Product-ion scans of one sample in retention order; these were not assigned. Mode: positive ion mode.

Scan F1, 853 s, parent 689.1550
strong (>30%): 689.1550
medium (5-30%): 150.0659 432.0732 434.0864
weak (<5%): 147.0681 208.0257 223.0818 223.0979 272.2057 279.0810 281.0627 343.0125 343.0270 343.1052 344.0345 345.0092 355.0597 358.0679 366.3006 399.2924 403.9863 430.0935 431.0956 432.1015 433.0887 435.0875 494.0393 645.5549

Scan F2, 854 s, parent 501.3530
strong (>30%): 135.0815 183.0468 269.2145 277.1577 295.1742 295.1863 333.1103 415.0486 440.2285 460.9421
medium (5-30%): 332.2302 335.8451

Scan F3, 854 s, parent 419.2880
strong (>30%): 149.0239 149.0338 402.9825
medium (5-30%): 107.9689 150.0248 211.0656 221.0619 285.1470 299.0233 385.2231 400.9654 400.9977 401.9692

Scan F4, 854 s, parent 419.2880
strong (>30%): 149.0260
medium (5-30%): 85.1069 101.9635 147.0249 150.0233 293.1434 400.9777 400.9931
weak (<5%): 65.0338 392.1818

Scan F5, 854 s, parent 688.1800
strong (>30%): 283.0685 343.0242 344.0159 344.0275 356.0728 357.0643 431.0937 432.0858 433.0844 661.4050
medium (5-30%): 113.1156 223.0851 225.0702 283.0435 284.0518 285.0456 321.2089 327.7130 345.0071 355.0792 358.0766 359.0650 414.9451 430.0887 431.0625 561.4911 656.4705 671.2274

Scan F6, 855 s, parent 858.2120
strong (>30%): 858.2068
medium (5-30%): 256.9467 291.0837 366.2391 441.3047 540.4633 634.4485 667.9735 691.9615

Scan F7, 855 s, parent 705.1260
strong (>30%): 185.1290 253.1982 431.2701 528.6754 607.4116 633.9885 660.3926 663.4543 702.4780
medium (5-30%): 111.1166 227.1723 241.1850 283.2597 284.2614 312.2588 405.3462 539.4140 551.3325 607.3209 608.4043

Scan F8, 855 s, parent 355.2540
strong (>30%): 100.0298 135.0744 151.0541 165.0871 221.1844 282.2881

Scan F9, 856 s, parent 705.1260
strong (>30%): 705.1335
medium (5-30%): 95.0868 118.0979 120.0632 133.1074 133.9964 163.1091 267.2094 283.2574 284.2684 351.2686 355.1726 475.2298 495.9264 551.3306 622.9285 623.9580 664.4459 676.0914 678.4457

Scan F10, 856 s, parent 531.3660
strong (>30%): 74.0953 160.0015 261.1143 296.1745 297.1734 301.1078 303.2322 350.1906 433.2624 447.2335 486.1798 496.3183 514.3360

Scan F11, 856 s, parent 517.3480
strong (>30%): 517.3490
medium (5-30%): 263.1206 429.1890

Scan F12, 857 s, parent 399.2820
strong (>30%): 122.0974 125.0599 135.0847 150.0875 150.0940 192.1002 217.1040 240.9720 269.0779 282.1472 326.9831 341.0135 341.0279 354.1753 354.2126 381.1559

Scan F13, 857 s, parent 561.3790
strong (>30%): 147.0658 192.9405 263.9833 543.4689 544.3849

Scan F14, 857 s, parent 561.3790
strong (>30%): 124.0832 251.1454 400.9719 430.2543 439.8166 470.2579

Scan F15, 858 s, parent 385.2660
strong (>30%): 123.1169 165.0892 186.0061 243.0354 255.1243 257.2779 273.1338 328.9542 344.1344

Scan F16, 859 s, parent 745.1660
strong (>30%): 745.1724
medium (5-30%): 115.0783 265.1745 384.2205 497.8174 498.0070 571.9490
weak (<5%): 279.0845 293.2017 370.1298 478.3083 547.3455 556.8610 641.9323 645.2161 671.4666 708.3484

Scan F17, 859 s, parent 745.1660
strong (>30%): 745.1656
medium (5-30%): 263.0757 311.0561 324.2011 472.3566 488.4550 517.5892 585.4468 662.9698

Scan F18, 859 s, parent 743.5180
strong (>30%): 69.8782 101.0930 118.0915 139.9116 302.7069 377.1628 379.2477 409.2701 409.7785 438.2848 438.2980 525.3481 550.4916 554.3655 566.4305 568.1461 584.3930 612.9185 629.8163 669.4560 716.4892
medium (5-30%): 437.2630 582.8823 671.4594 737.4868

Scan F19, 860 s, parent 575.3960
strong (>30%): 148.9442 279.1562 303.0316 399.2686 492.9538 493.2701

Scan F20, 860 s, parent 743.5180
strong (>30%): 244.1665 247.8286 286.8573 313.1951 409.1441 409.2603 416.0385 448.3095 455.9533 465.3426 467.3296 496.8243 507.3127 515.4044 516.3343 574.9064 612.8953 659.0056 716.4696 743.5146
medium (5-30%): 390.2569 438.2762 633.5206 641.4243 670.9471

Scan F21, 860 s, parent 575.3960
strong (>30%): 83.0525 187.1478 207.1093 282.7250 331.3418 555.3219

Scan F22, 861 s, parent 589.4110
strong (>30%): 205.1472 298.1461 346.1820 547.3240

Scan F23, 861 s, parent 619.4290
strong (>30%): 226.2137 483.2852 584.3591
medium (5-30%): 123.0812 219.1707 227.2217 266.1036 285.0197

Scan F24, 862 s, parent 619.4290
strong (>30%): 224.1731 249.0421 262.0370 419.2607 432.2233

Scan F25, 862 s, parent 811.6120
strong (>30%): 811.6198
medium (5-30%): 284.9597 312.3303 456.3947 491.2996 639.4770 678.9324 730.9974 751.7466 753.7255 767.6048

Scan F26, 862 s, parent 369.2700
strong (>30%): 62.9839 81.0681 177.1247 178.0939 185.1241 194.0965 207.1323 228.2271 233.1488 237.9980 243.0937 249.1519 253.1101 325.0853 329.1967

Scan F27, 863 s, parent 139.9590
strong (>30%): 100.0755
medium (5-30%): 80.9705 80.9761
weak (<5%): 72.0845 122.1008

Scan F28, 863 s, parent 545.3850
strong (>30%): 315.1564 340.3464 442.8140 457.2976 463.1996 501.1367

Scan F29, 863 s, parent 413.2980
strong (>30%): 64.9792 87.0410 133.0644 136.0474 203.1924 217.1028 225.0482 281.1333 303.2372 321.2427 341.1319 413.2928

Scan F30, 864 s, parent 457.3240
strong (>30%): 179.0586 263.0257 275.1161 340.3301 366.7341 383.2279 411.2408 441.7664

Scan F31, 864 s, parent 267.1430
strong (>30%): 98.9830
medium (5-30%): 62.9696 98.9951 139.9914 208.0791 209.1950 240.0794 243.0936 251.1236

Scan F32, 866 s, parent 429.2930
strong (>30%): 429.2964
medium (5-30%): 100.0704 171.0901 192.0241 242.0373 287.1086 308.1809 311.2833

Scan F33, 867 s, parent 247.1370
strong (>30%): 124.0849 124.0919 124.0968
medium (5-30%): 83.0621 107.0609 108.0663 141.0144 148.0848 148.1000 165.1088 189.1213 201.0436
weak (<5%): 93.0581 118.0804 125.0995 191.1316 219.0497

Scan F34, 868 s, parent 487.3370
strong (>30%): 133.0893 253.1433 295.2065 322.7471 389.2821 469.3273

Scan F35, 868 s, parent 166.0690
strong (>30%): 107.0615 124.0864
medium (5-30%): 82.0507 83.0581 93.0739 120.0853 121.0653 123.0787 124.0414 124.0635 124.0963

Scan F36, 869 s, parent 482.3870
strong (>30%): 441.3007
medium (5-30%): 89.0597 163.1536 256.2840 283.1936 287.1586 329.1917 357.1498 442.3034 442.3224
weak (<5%): 133.0805 177.1178 310.1834 357.1610 358.1466 463.4050

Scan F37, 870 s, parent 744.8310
strong (>30%): 547.3641 619.2342 624.4462 744.8279
medium (5-30%): 107.9700 175.1320 291.2234 359.2888 378.2680 388.2494 581.3420 601.5789 604.4048 620.4383 662.9263

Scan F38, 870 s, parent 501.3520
strong (>30%): 135.0878 167.0521 295.1696 305.1710
medium (5-30%): 89.0568 133.9915 178.0939 183.0573 257.1151 295.1857 393.2054 493.8888

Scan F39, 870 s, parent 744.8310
strong (>30%): 701.3362 744.8420
medium (5-30%): 195.0998 269.1049 269.1898 307.1114 339.1026 409.2835 504.8270 641.9359 650.0737 652.1188 727.8469

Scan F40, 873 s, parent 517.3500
strong (>30%): 107.9696 118.0593 209.8667 223.0627 247.0369 310.0920 326.9629 485.4015

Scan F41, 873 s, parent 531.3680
strong (>30%): 159.0793 173.0614 192.9413 287.9759 345.1797 355.1405 496.2333 506.3663

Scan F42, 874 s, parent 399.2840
strong (>30%): 181.0515 191.0387 192.0964 286.0948 295.1492 315.1203 339.1399 399.2873

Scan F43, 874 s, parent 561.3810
strong (>30%): 138.0278 139.9099 151.0977 159.1202 325.2733 385.1964 430.2544 439.8358 515.3380 520.1799 544.2720

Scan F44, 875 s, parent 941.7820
strong (>30%): 941.7920
medium (5-30%): 746.5181 830.3062 843.7957 921.6155
weak (<5%): 145.1089 256.0061 275.7958 438.7874 713.5018 816.8770 858.9886

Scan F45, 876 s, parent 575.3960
strong (>30%): 205.1602 216.1301 256.1175 303.1484 313.1274 383.1876 393.2712 558.4825

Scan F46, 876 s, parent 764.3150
strong (>30%): 59.0476 85.1019 182.1780 229.1243 235.0533 312.2767 369.3747 413.1361 467.4430 562.3870 585.5410 624.1163 638.9877 640.5524 673.4682 693.9147 719.5253 729.5026

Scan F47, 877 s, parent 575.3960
strong (>30%): 183.1722 251.2802 381.2669 398.2899 420.1569 467.9202 494.9556

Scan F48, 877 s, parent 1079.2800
strong (>30%): 302.7104 431.0936 773.7350 1059.9608

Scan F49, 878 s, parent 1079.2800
strong (>30%): 1079.2747
medium (5-30%): 853.0385 1040.1089 1044.0059 1055.3905
weak (<5%): 126.9776 429.0822 852.5195 995.2066 1037.0807

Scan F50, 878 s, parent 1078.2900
strong (>30%): 373.1017 424.9975 589.5193 641.1323 653.6561 825.0424
medium (5-30%): 376.1129 478.7442 904.8497

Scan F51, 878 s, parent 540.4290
strong (>30%): 89.0525 133.0899 240.1427 281.0651 283.0508 283.2646 286.9446 298.0464 301.2047 328.2177 388.0853 418.0306 419.0345

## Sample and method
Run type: blank
Dataset: CoverCrop RootExudates LCMS/MS DDA
Keywords: cover crops
MassIVE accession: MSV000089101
